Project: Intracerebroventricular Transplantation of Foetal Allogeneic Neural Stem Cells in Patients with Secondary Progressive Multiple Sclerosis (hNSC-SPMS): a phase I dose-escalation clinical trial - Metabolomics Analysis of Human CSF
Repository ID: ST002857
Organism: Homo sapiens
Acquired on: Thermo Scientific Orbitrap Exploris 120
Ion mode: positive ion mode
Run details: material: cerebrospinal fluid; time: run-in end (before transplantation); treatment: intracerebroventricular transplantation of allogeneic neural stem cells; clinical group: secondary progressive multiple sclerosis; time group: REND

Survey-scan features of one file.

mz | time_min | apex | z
174.0401 | 2.58 | 2.1e5 | -
264.0902 | 2.58 | 2.1e5 | -
282.0507 | 2.58 | 2.1e5 | -
151.0418 | 2.58 | 2.0e5 | -
147.0642 | 2.58 | 1.8e5 | -
249.0586 | 2.58 | 1.7e5 | -
301.0586 | 2.58 | 1.6e5 | -
87.0918 | 2.59 | 6.4e5 | -
168.0550 | 2.59 | 5.9e5 | -
634.8764 | 2.59 | 5.2e5 | -
177.0398 | 2.59 | 3.7e5 | -
713.1071 | 2.59 | 3.5e5 | 1
125.0710 | 2.59 | 2.8e5 | -
300.0611 | 2.59 | 2.6e5 | -
346.2718 | 2.59 | 2.2e5 | -
283.0487 | 2.59 | 2.1e5 | -
635.1484 | 2.59 | 2.1e5 | -
323.0771 | 2.59 | 1.9e5 | -
207.0293 | 2.59 | 1.8e5 | -
906.8273 | 2.59 | 1.7e5 | -
499.9043 | 2.59 | 1.6e5 | -
519.1385 | 2.59 | 1.5e5 | -
354.8949 | 2.59 | 1.2e5 | -
284.3312 | 2.59 | 1.0e5 | -
112.0181 | 2.59 | 1.7e5 | -
338.1088 | 2.59 | 1.6e5 | -
80.0370 | 2.59 | 1.5e5 | -
474.9401 | 2.59 | 9.3e4 | -
324.0747 | 2.59 | 8.5e4 | -
374.3030 | 2.60 | 3.4e5 | -
69.0447 | 2.60 | 1.8e5 | -
437.1939 | 2.60 | 3.3e5 | 1
931.2037 | 2.60 | 3.0e5 | 1
633.3473 | 2.60 | 3.0e5 | -
140.0683 | 2.60 | 2.6e5 | -
361.1774 | 2.60 | 1.4e5 | -
283.2244 | 2.61 | 4.3e5 | -
303.2530 | 2.61 | 3.6e5 | -
285.2425 | 2.61 | 2.3e5 | -
425.3236 | 2.61 | 2.1e5 | -
325.2351 | 2.61 | 1.4e5 | -
105.9537 | 2.61 | 7.5e4 | -
771.8541 | 2.61 | 4.0e4 | -
270.2792 | 2.61 | 5.4e5 | 1
561.1109 | 2.61 | 4.1e5 | 1
89.5068 | 2.61 | 1.8e5 | -
705.2115 | 2.61 | 1.3e5 | -
556.1559 | 2.61 | 8.8e4 | -
856.2297 | 2.61 | 8.0e4 | -
100.0759 | 2.61 | 6.1e4 | -
863.1814 | 2.61 | 4.8e4 | -
705.7873 | 2.61 | 4.4e4 | -
635.8804 | 2.61 | 4.0e4 | -
304.8944 | 2.61 | 4.0e4 | -
124.0870 | 2.61 | 6.6e5 | -
113.0711 | 2.61 | 5.3e5 | -
87.0918 | 2.61 | 2.6e5 | -
668.1772 | 2.61 | 5.3e4 | -
101.1075 | 2.61 | 4.1e4 | -
186.9810 | 2.61 | 4.1e4 | -
311.2193 | 2.62 | 2.7e5 | -
545.0796 | 2.62 | 2.5e5 | 1
644.4947 | 2.62 | 9.1e4 | -
540.1241 | 2.62 | 6.5e4 | -
649.9180 | 2.62 | 5.5e4 | -
679.4185 | 2.62 | 5.0e5 | 1
852.2309 | 2.62 | 4.1e5 | 1
649.4503 | 2.62 | 1.6e5 | 1
781.1883 | 2.62 | 1.5e5 | -
447.1003 | 2.62 | 1.4e5 | -
862.1831 | 2.62 | 9.7e4 | -
723.1441 | 2.62 | 9.5e4 | -
879.1684 | 2.62 | 6.8e4 | -
873.1599 | 2.62 | 6.5e4 | 1
712.1646 | 2.62 | 5.9e4 | -
666.9297 | 2.62 | 5.7e4 | -
691.4439 | 2.62 | 5.6e4 | -
675.0928 | 2.62 | 5.0e4 | -
828.8103 | 2.62 | 4.1e4 | -
662.0219 | 2.62 | 4.1e4 | -
730.2455 | 2.62 | 3.9e4 | -
711.1283 | 2.63 | 3.6e5 | -
613.1480 | 2.63 | 2.9e5 | 1
712.1289 | 2.63 | 2.7e5 | 1
600.4686 | 2.63 | 1.5e5 | -
651.1041 | 2.63 | 1.5e5 | -
103.9555 | 2.63 | 1.4e5 | -
657.1119 | 2.63 | 1.1e5 | -
640.1249 | 2.63 | 1.0e5 | -
232.1696 | 2.63 | 8.7e4 | -
521.1182 | 2.63 | 8.0e4 | -
619.0578 | 2.63 | 5.8e4 | -
699.2552 | 2.63 | 5.7e4 | -
184.9855 | 2.63 | 5.7e4 | -
373.0807 | 2.63 | 1.5e5 | -
681.6044 | 2.63 | 5.7e4 | -
228.2322 | 2.64 | 7.9e5 | 1
643.2391 | 2.64 | 6.9e4 | -
699.4396 | 2.64 | 4.8e4 | -
605.4240 | 2.64 | 3.4e5 | 1
423.3082 | 2.64 | 2.6e5 | 1
556.4421 | 2.64 | 2.5e5 | 1
727.1434 | 2.64 | 6.2e4 | -
601.4719 | 2.64 | 6.2e4 | -
577.1058 | 2.64 | 4.9e4 | -
649.7506 | 2.64 | 4.5e4 | -
682.4311 | 2.64 | 4.5e4 | -
654.3325 | 2.65 | 7.5e5 | 1
637.3058 | 2.65 | 7.1e5 | 1
561.3976 | 2.65 | 6.0e5 | 1
727.2754 | 2.65 | 4.5e5 | 1
700.3144 | 2.65 | 3.3e5 | 1
783.1673 | 2.65 | 2.4e5 | 1
713.1072 | 2.65 | 1.5e5 | -
682.3637 | 2.65 | 1.4e5 | -
795.2626 | 2.65 | 1.3e5 | 1
863.2499 | 2.65 | 8.7e4 | -
715.1038 | 2.65 | 6.0e4 | -
639.1062 | 2.65 | 5.9e4 | -
618.8896 | 2.65 | 5.9e4 | -
674.0996 | 2.65 | 5.1e4 | 2
643.4057 | 2.65 | 4.5e4 | -
682.5973 | 2.65 | 4.1e4 | -
698.4486 | 2.65 | 4.0e4 | 1
611.1685 | 2.65 | 4.5e4 | -
778.2122 | 2.65 | 4.3e4 | -
372.2873 | 2.65 | 3.4e5 | 1
649.1244 | 2.65 | 1.7e5 | 1
350.3054 | 2.65 | 1.1e5 | -
517.3714 | 2.66 | 8.1e5 | 1
512.4159 | 2.66 | 4.6e5 | 1
83.0605 | 2.66 | 1.0e5 | -
469.3931 | 2.66 | 1.0e5 | -
538.1814 | 2.66 | 9.3e4 | 1
656.2267 | 2.66 | 6.7e4 | 1
430.3892 | 2.66 | 6.0e4 | -
593.1582 | 2.66 | 5.4e4 | -
661.4319 | 2.66 | 5.1e4 | -
651.0791 | 2.66 | 4.0e4 | -
595.1374 | 2.66 | 6.6e5 | 1
651.1040 | 2.66 | 2.8e5 | 1
613.1480 | 2.66 | 2.6e5 | 1
657.1118 | 2.66 | 2.6e5 | 1
658.2059 | 2.66 | 1.6e5 | 1
404.2360 | 2.66 | 1.2e5 | -
724.1440 | 2.66 | 6.3e4 | -
179.0927 | 2.66 | 6.3e4 | -
543.1366 | 2.66 | 6.2e4 | -
145.9792 | 2.66 | 5.4e4 | -
110.5218 | 2.66 | 5.2e4 | -
738.4678 | 2.66 | 5.0e4 | -
329.1595 | 2.66 | 4.8e4 | -
80.0495 | 2.67 | 5.0e5 | -
121.9663 | 2.67 | 2.5e5 | -
425.3668 | 2.67 | 5.5e4 | -
248.1699 | 2.67 | 5.1e4 | -
468.3897 | 2.67 | 4.0e5 | -
254.2479 | 2.67 | 2.7e5 | 1
787.9038 | 2.67 | 5.0e4 | -
548.3009 | 2.68 | 5.4e5 | 1
531.2744 | 2.68 | 3.7e5 | 1
576.3325 | 2.68 | 2.7e5 | 1
380.3371 | 2.68 | 1.6e5 | -
933.2036 | 2.68 | 1.5e5 | -
574.3168 | 2.68 | 6.8e4 | -
604.3641 | 2.68 | 5.0e4 | -
427.3031 | 2.68 | 5.4e5 | 1
545.0797 | 2.68 | 4.4e5 | 1
713.1073 | 2.68 | 3.8e5 | 1
424.3634 | 2.68 | 2.0e5 | -
569.2302 | 2.68 | 1.4e5 | 1
348.2873 | 2.68 | 9.7e4 | -
540.1239 | 2.68 | 5.4e4 | -
656.1044 | 2.68 | 5.2e4 | -
363.3105 | 2.68 | 4.8e4 | -
935.2017 | 2.68 | 4.2e4 | -
763.0840 | 2.69 | 5.4e5 | 1
118.0864 | 2.69 | 2.1e5 | -
342.2696 | 2.69 | 1.0e5 | -
785.0658 | 2.69 | 9.6e4 | -
690.1413 | 2.69 | 9.6e4 | 1
695.0970 | 2.69 | 8.2e4 | -
150.1277 | 2.69 | 4.8e4 | -
304.8944 | 2.69 | 4.6e4 | -
135.0030 | 2.69 | 3.7e5 | -
561.1110 | 2.69 | 1.4e5 | 1
691.3141 | 2.69 | 1.0e5 | -
228.2322 | 2.69 | 7.8e4 | -
242.2114 | 2.69 | 5.9e4 | -
623.0752 | 2.69 | 5.4e4 | -
789.1180 | 2.69 | 5.2e4 | 2
936.1642 | 2.69 | 5.2e4 | 1
935.1648 | 2.69 | 4.6e4 | -
313.1138 | 2.70 | 6.8e5 | -
427.2456 | 2.70 | 4.5e5 | 1
392.3137 | 2.70 | 4.0e5 | 1
281.0511 | 2.70 | 3.5e5 | -
322.0778 | 2.70 | 3.4e5 | -
316.0920 | 2.70 | 2.1e5 | -
300.0609 | 2.70 | 1.7e5 | -
